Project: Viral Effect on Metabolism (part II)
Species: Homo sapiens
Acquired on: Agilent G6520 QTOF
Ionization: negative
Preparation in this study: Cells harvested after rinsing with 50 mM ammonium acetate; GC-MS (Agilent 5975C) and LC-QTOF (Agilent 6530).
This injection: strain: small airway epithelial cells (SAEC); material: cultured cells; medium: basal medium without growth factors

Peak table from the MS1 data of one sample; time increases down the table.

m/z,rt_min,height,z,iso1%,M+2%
621.350,26.79,1.4e3,-,-,-
492.320,26.79,1.2e3,-,-,-
114.927,26.79,1.1e3,-,-,-
350.110,26.79,1.1e3,-,-,-
461.292,26.81,3.9e3,1,46,-
608.384,26.81,2.5e3,-,-,-
301.235,26.81,1.9e3,-,-,-
438.964,26.81,1.6e3,-,-,-
566.314,26.81,1.5e3,-,-,-
235.111,26.81,1.4e3,-,-,-
699.430,26.81,1.3e3,-,-,-
291.216,26.81,1.3e3,-,-,-
492.327,26.81,1.2e3,-,-,-
321.197,26.81,1.1e3,-,-,-
318.262,26.82,3.5e3,1,23,-
423.275,26.82,2.8e3,-,-,-
364.238,26.82,2.6e3,-,-,-
347.212,26.82,2.5e3,-,-,-
625.393,26.82,2.0e3,-,-,-
460.306,26.82,1.9e3,-,-,-
474.278,26.82,1.7e3,-,-,-
168.965,26.82,1.6e3,-,-,-
611.346,26.82,1.2e3,-,-,-
430.248,26.82,1.2e3,-,-,-
307.017,26.82,1.2e3,-,-,-
485.261,26.82,1.1e3,-,-,-
567.301,26.82,1.1e3,-,-,-
196.996,26.84,2.8e3,-,-,-
565.322,26.84,2.5e3,-,-,-
132.997,26.84,2.0e3,-,-,-
287.223,26.84,1.7e3,-,-,-
756.459,26.84,1.5e3,-,-,-
297.201,26.84,1.5e3,-,-,-
515.285,26.84,1.4e3,-,-,-
478.311,26.84,1.3e3,-,-,-
481.306,26.84,1.1e3,-,-,-
599.378,26.86,3.7e3,-,-,-
391.250,26.86,2.9e3,-,-,-
448.270,26.86,2.8e3,-,-,-
286.049,26.86,2.0e3,-,-,-
445.291,26.86,2.0e3,-,-,-
180.994,26.86,1.5e3,-,-,-
603.347,26.86,1.5e3,-,-,-
404.236,26.86,1.4e3,-,-,-
178.985,26.86,1.4e3,-,-,-
517.282,26.86,1.4e3,-,-,-
617.365,26.86,1.3e3,-,-,-
626.379,26.86,1.1e3,-,-,-
463.298,26.87,3.6e3,-,-,-
344.991,26.87,3.4e3,-,-,-
475.301,26.87,2.7e3,-,-,-
592.332,26.87,2.3e3,1,50,-
406.248,26.87,1.7e3,-,-,-
584.335,26.87,1.5e3,-,-,-
775.435,26.87,1.4e3,-,-,-
471.271,26.87,1.3e3,-,-,-
502.345,26.87,1.3e3,-,-,-
491.290,26.87,1.2e3,-,-,-
627.363,26.87,1.1e3,-,-,-
417.270,26.89,2.3e3,-,-,-
499.279,26.89,1.8e3,-,-,-
236.179,26.89,1.8e3,-,-,-
1088.416,26.89,1.8e3,-,-,-
436.282,26.89,1.7e3,-,-,-
293.176,26.89,1.5e3,-,-,-
1119.804,26.89,1.4e3,3,180,-
663.348,26.89,1.3e3,-,-,-
485.266,26.89,1.3e3,-,-,-
473.283,26.91,3.8e3,-,-,-
1120.024,26.91,2.4e3,-,-,-
418.253,26.91,2.1e3,-,-,-
497.283,26.91,2.0e3,-,-,-
495.285,26.91,1.6e3,-,-,-
334.144,26.91,1.5e3,-,-,-
511.291,26.91,1.3e3,-,-,-
444.971,26.92,3.7e3,-,-,-
450.313,26.92,3.3e3,-,-,-
304.170,26.92,2.7e3,-,-,-
494.968,26.92,2.3e3,-,-,-
497.288,26.92,2.0e3,-,-,-
1119.922,26.92,1.7e3,3,126,-
1120.354,26.92,1.7e3,-,-,-
369.103,26.92,1.6e3,-,-,-
457.292,26.92,1.4e3,-,-,-
513.282,26.92,1.2e3,-,-,-
287.045,26.92,1.2e3,-,-,-
583.343,26.94,3.1e3,-,-,-
192.070,26.94,2.1e3,-,-,-
610.352,26.94,1.9e3,-,-,-
625.394,26.94,1.7e3,-,-,-
600.378,26.94,1.6e3,-,-,-
564.345,26.94,1.5e3,-,-,-
563.356,26.94,1.5e3,-,-,-
538.328,26.94,1.4e3,-,-,-
444.262,26.94,1.1e3,-,-,-
594.962,26.96,3.2e3,-,-,-
430.973,26.96,3.2e3,-,-,-
544.965,26.96,2.7e3,-,-,-
489.287,26.96,2.5e3,-,-,-
480.969,26.96,2.0e3,-,-,-
530.966,26.96,2.0e3,-,-,-
624.406,26.96,2.0e3,-,-,-
431.277,26.96,1.6e3,-,-,-
199.170,26.96,1.6e3,-,-,-
278.155,26.96,1.3e3,-,-,-
650.412,26.96,1.3e3,-,-,-
145.033,26.96,1.2e3,-,-,-
488.285,26.96,1.2e3,-,-,-
377.191,26.96,1.1e3,-,-,-
253.073,26.97,3.9e3,-,-,-
644.958,26.97,2.7e3,-,-,-
271.081,26.97,2.4e3,-,-,-
610.348,26.97,2.0e3,-,-,-
490.301,26.97,1.7e3,-,-,-
446.276,26.97,1.5e3,-,-,-
500.657,26.97,1.4e3,-,-,-
443.281,26.97,1.1e3,-,-,-
268.153,26.97,1.1e3,-,-,-
652.380,26.97,1.1e3,-,-,-
580.963,26.99,1.6e3,-,-,-
517.288,26.99,1.4e3,-,-,-
621.352,26.99,1.3e3,-,-,-
429.265,26.99,1.1e3,-,-,-
414.253,27.01,2.7e3,-,-,-
663.343,27.01,1.5e3,-,-,-
430.253,27.01,1.3e3,-,-,-
401.282,27.01,1.1e3,-,-,-
665.342,27.01,1.1e3,-,-,-
365.231,27.02,2.7e3,-,-,-
220.065,27.02,2.1e3,-,-,-
499.272,27.02,1.9e3,1,41,59
415.277,27.02,1.9e3,-,-,-
464.289,27.02,1.6e3,-,-,-
601.348,27.02,1.4e3,-,-,-
392.242,27.02,1.3e3,-,-,-
171.103,27.02,1.2e3,-,-,-
463.294,27.04,3.6e3,1,44,-
432.265,27.04,2.8e3,-,-,-
487.285,27.04,2.7e3,-,-,-
457.285,27.04,1.5e3,-,-,-
337.231,27.04,1.3e3,-,-,-
485.271,27.04,1.2e3,-,-,-
516.297,27.04,1.2e3,-,-,-
401.291,27.04,1.2e3,-,-,-
437.271,27.06,1.5e3,-,-,-
514.297,27.06,1.4e3,-,-,-
307.012,27.06,1.3e3,-,-,-
297.156,27.07,2.4e3,-,-,-
635.364,27.07,1.7e3,-,-,-
325.186,27.07,1.2e3,-,-,-
650.423,27.07,1.1e3,-,-,-
321.207,27.09,2.5e3,-,-,-
446.271,27.09,1.6e3,-,-,-
383.123,27.09,1.5e3,-,-,-
237.093,27.09,1.3e3,-,-,-
291.102,27.11,2.0e3,-,-,-
470.255,27.11,1.5e3,-,-,-
178.046,27.11,1.1e3,-,-,-
462.285,27.14,1.5e3,-,-,-
255.023,27.16,1.7e3,-,-,-
474.282,27.16,1.4e3,-,-,-
415.272,27.16,1.3e3,-,-,-
286.096,27.16,1.3e3,-,-,-
419.267,27.17,1.8e3,-,-,-
310.902,27.17,1.8e3,-,-,-
489.293,27.19,2.3e3,-,-,-
262.075,27.19,2.0e3,-,-,-
195.035,27.19,1.5e3,-,-,-
297.153,27.19,1.2e3,-,-,-
365.109,27.21,2.1e3,-,-,-
388.130,27.21,1.1e3,-,-,-
196.995,27.22,3.4e3,-,-,-
477.322,27.22,1.5e3,-,-,-
347.084,27.22,1.1e3,-,-,-
318.149,27.24,1.6e3,-,-,-
350.111,27.24,1.4e3,-,-,-
268.156,27.24,1.2e3,-,-,-
490.296,27.24,1.1e3,-,-,-
499.274,27.26,1.1e3,-,-,-
487.283,27.27,1.9e3,-,-,-
261.127,27.31,1.7e3,-,-,-
383.121,27.31,1.4e3,-,-,-
249.975,27.32,1.4e3,-,-,-
474.277,27.34,1.1e3,-,-,-
312.987,27.36,3.1e3,-,-,-
263.101,27.37,1.1e3,-,-,-
271.077,27.39,2.1e3,-,-,-
195.035,27.39,1.6e3,-,-,-
173.078,27.39,1.3e3,-,-,-
445.276,27.39,1.1e3,-,-,-
391.246,27.41,2.2e3,-,-,-
583.338,27.41,1.8e3,-,-,-
132.997,27.42,2.2e3,-,-,-
625.390,27.44,1.1e3,-,-,-
254.022,27.46,1.8e3,-,-,-
325.183,27.46,1.2e3,-,-,-
477.316,27.47,1.3e3,-,-,-
344.997,27.52,1.9e3,-,-,-
583.346,27.52,1.7e3,-,-,-
116.998,27.52,1.2e3,-,-,-
215.035,27.52,1.2e3,-,-,-
122.033,27.56,1.7e3,-,-,-
514.673,27.56,1.3e3,-,-,-
474.284,27.56,1.1e3,-,-,-
388.132,27.56,1.1e3,-,-,-
316.063,27.57,1.1e3,-,-,-
327.017,27.59,2.3e3,-,-,-
261.056,27.59,1.2e3,-,-,-
248.052,27.61,1.1e3,-,-,-
166.027,27.62,1.4e3,-,-,-
565.325,27.62,1.3e3,-,-,-
351.094,27.67,2.6e3,-,-,-
624.398,27.67,1.2e3,-,-,-
237.092,27.71,1.8e3,-,-,-
253.217,27.72,3.7e3,-,-,-
940.001,27.72,3.5e3,-,-,-
1041.042,27.72,2.7e3,-,-,-
311.171,27.72,2.0e3,-,-,-
269.246,27.72,1.7e3,-,-,-
339.201,27.72,1.6e3,-,-,-
969.004,27.72,1.5e3,-,-,-
347.011,27.72,1.5e3,-,-,-
956.972,27.72,1.4e3,-,-,-
183.009,27.72,1.4e3,-,-,-
195.034,27.74,1.4e3,-,-,-
194.981,27.74,1.4e3,-,-,-
210.921,27.76,1.9e3,-,-,-
261.060,27.76,1.3e3,-,-,-
194.935,27.77,2.2e3,-,-,-
460.301,27.77,1.1e3,-,-,-
316.062,27.79,1.2e3,-,-,-
474.280,27.81,1.1e3,-,-,-
248.050,27.82,1.5e3,-,-,-
487.284,27.82,1.2e3,-,-,-
345.000,27.84,2.1e3,-,-,-
365.236,27.84,1.5e3,-,-,-
255.024,27.89,1.5e3,-,-,-
291.101,27.91,1.8e3,-,-,-
286.099,27.92,1.6e3,-,-,-
448.267,27.94,1.8e3,-,-,-
286.103,27.94,1.6e3,-,-,-
194.938,27.99,2.3e3,-,-,-
608.381,27.99,1.6e3,-,-,-
369.102,27.99,1.3e3,-,-,-
261.057,28.01,1.3e3,-,-,-
225.076,28.02,1.6e3,-,-,-
341.026,28.02,1.4e3,-,-,-
157.032,28.02,1.1e3,-,-,-
449.288,28.04,2.2e3,-,-,-
248.053,28.04,1.3e3,-,-,-
391.242,28.06,1.4e3,-,-,-
397.138,28.06,1.2e3,-,-,-
432.263,28.09,2.1e3,-,-,-
344.996,28.09,1.8e3,-,-,-
592.336,28.11,1.2e3,-,-,-
489.291,28.11,1.1e3,-,-,-
119.136,28.11,1.1e3,-,-,-
365.237,28.12,1.3e3,-,-,-
476.324,28.14,1.3e3,-,-,-
347.213,28.14,1.1e3,-,-,-
269.249,28.14,1.1e3,-,-,-
304.170,28.16,1.6e3,-,-,-
195.038,28.16,1.4e3,-,-,-
347.209,28.16,1.1e3,-,-,-
191.020,28.17,2.6e3,-,-,-
263.041,28.17,2.3e3,-,-,-
609.355,28.17,1.6e3,-,-,-
254.024,28.17,1.4e3,-,-,-
286.051,28.19,1.4e3,-,-,-
261.060,28.21,1.6e3,-,-,-
208.935,28.22,2.4e3,-,-,-
461.291,28.26,2.0e3,-,-,-
352.089,28.27,1.1e3,-,-,-
210.923,28.29,1.7e3,-,-,-
225.078,28.34,1.8e3,-,-,-
263.101,28.36,1.4e3,-,-,-
489.301,28.36,1.2e3,-,-,-
366.053,28.36,1.1e3,-,-,-
286.048,28.37,1.5e3,-,-,-
119.137,28.39,1.2e3,-,-,-
475.304,28.41,1.3e3,-,-,-
263.042,28.42,2.1e3,-,-,-
459.307,28.42,1.8e3,-,-,-
215.036,28.42,1.5e3,-,-,-
463.292,28.42,1.5e3,-,-,-
195.036,28.44,1.5e3,-,-,-
480.975,28.44,1.1e3,-,-,-
327.016,28.47,2.0e3,-,-,-
345.088,28.49,2.0e3,-,-,-
293.177,28.49,1.3e3,-,-,-
325.184,28.49,1.3e3,-,-,-
194.983,28.49,1.1e3,-,-,-
448.269,28.51,1.5e3,-,-,-
435.277,28.52,1.6e3,-,-,-
475.299,28.52,1.5e3,-,-,-
269.043,28.52,1.2e3,-,-,-
271.082,28.54,2.6e3,-,-,-
463.286,28.54,1.2e3,-,-,-
234.049,28.56,1.3e3,-,-,-
287.098,28.57,1.1e3,-,-,-
487.283,28.57,1.1e3,-,-,-
194.937,28.59,2.2e3,-,-,-
609.356,28.59,1.5e3,-,-,-
168.965,28.61,1.1e3,-,-,-
115.076,28.62,1.3e3,-,-,-
327.014,28.64,1.9e3,-,-,-
263.100,28.67,1.1e3,-,-,-
347.213,28.67,1.1e3,-,-,-
210.925,28.69,1.5e3,-,-,-
365.245,28.71,1.1e3,-,-,-
275.106,28.72,2.6e3,-,-,-
475.303,28.72,1.5e3,-,-,-
369.101,28.72,1.4e3,-,-,-
404.232,28.72,1.1e3,-,-,-
344.995,28.76,1.8e3,-,-,-
291.105,28.77,1.4e3,-,-,-
237.090,28.77,1.1e3,-,-,-
463.290,28.79,1.5e3,-,-,-
326.020,28.81,1.1e3,-,-,-
435.281,28.82,1.5e3,-,-,-
194.057,28.84,1.1e3,-,-,-
307.012,28.86,2.0e3,-,-,-
248.049,28.86,1.6e3,-,-,-
271.024,28.87,1.8e3,-,-,-
211.063,28.87,1.7e3,-,-,-
286.047,28.87,1.6e3,-,-,-
286.101,28.91,2.0e3,-,-,-
344.991,28.91,1.6e3,-,-,-
286.912,28.96,2.0e3,-,-,-
326.019,28.97,1.1e3,-,-,-
248.053,28.99,1.5e3,-,-,-
288.912,28.99,1.1e3,-,-,-
435.272,29.01,1.2e3,-,-,-
263.104,29.02,1.2e3,-,-,-
356.994,29.04,1.2e3,-,-,-
269.247,29.06,1.4e3,-,-,-
352.088,29.06,1.1e3,-,-,-
287.099,29.06,1.1e3,-,-,-
327.015,29.07,2.3e3,-,-,-
448.265,29.11,1.8e3,-,-,-
311.169,29.12,1.3e3,-,-,-
119.136,29.12,1.2e3,-,-,-
132.997,29.16,2.1e3,-,-,-
263.041,29.16,1.9e3,-,-,-
183.008,29.17,1.2e3,-,-,-
271.083,29.19,2.3e3,-,-,-
307.011,29.19,2.1e3,-,-,-
383.120,29.19,1.3e3,-,-,-
263.099,29.19,1.1e3,-,-,-
196.996,29.22,1.9e3,-,-,-
418.250,29.22,1.4e3,-,-,-
417.267,29.22,1.2e3,-,-,-
230.988,29.24,3.4e3,-,-,-
156.948,29.24,1.9e3,-,-,-
210.924,29.24,1.5e3,-,-,-
286.047,29.26,1.5e3,-,-,-
263.103,29.29,1.2e3,-,-,-
461.289,29.32,1.6e3,-,-,-
248.053,29.32,1.5e3,-,-,-
475.298,29.41,1.3e3,-,-,-
192.904,29.41,1.1e3,-,-,-
263.040,29.42,2.0e3,-,-,-
337.235,29.46,1.8e3,-,-,-
318.148,29.49,1.5e3,-,-,-
195.039,29.49,1.4e3,-,-,-
369.103,29.51,1.3e3,-,-,-
449.284,29.51,1.3e3,-,-,-
435.277,29.52,1.3e3,-,-,-
254.021,29.52,1.3e3,-,-,-
383.117,29.52,1.1e3,-,-,-
255.026,29.57,1.8e3,-,-,-
311.167,29.57,1.3e3,-,-,-
185.154,29.59,1.1e3,-,-,-
194.938,29.61,2.2e3,-,-,-
418.249,29.62,1.3e3,-,-,-
344.988,29.64,2.1e3,-,-,-
156.949,29.64,1.9e3,-,-,-
448.265,29.66,1.7e3,-,-,-
336.898,29.67,1.5e3,-,-,-
463.282,29.69,1.1e3,-,-,-
237.091,29.71,1.5e3,-,-,-
286.049,29.71,1.3e3,-,-,-
297.152,29.71,1.1e3,-,-,-
366.052,29.72,1.2e3,-,-,-
195.037,29.74,1.5e3,-,-,-
312.987,29.77,2.0e3,-,-,-
263.042,29.79,2.4e3,-,-,-
391.244,29.81,1.1e3,-,-,-
344.994,29.82,1.7e3,-,-,-
365.252,29.82,1.4e3,-,-,-
325.184,29.82,1.3e3,-,-,-
293.175,29.82,1.2e3,-,-,-
183.009,29.82,1.1e3,-,-,-
248.051,29.84,1.5e3,-,-,-
461.289,29.86,1.4e3,-,-,-
119.137,29.86,1.2e3,-,-,-
276.050,29.87,1.3e3,-,-,-
194.056,29.89,1.3e3,-,-,-
156.950,29.89,1.2e3,-,-,-
293.177,29.91,1.1e3,-,-,-
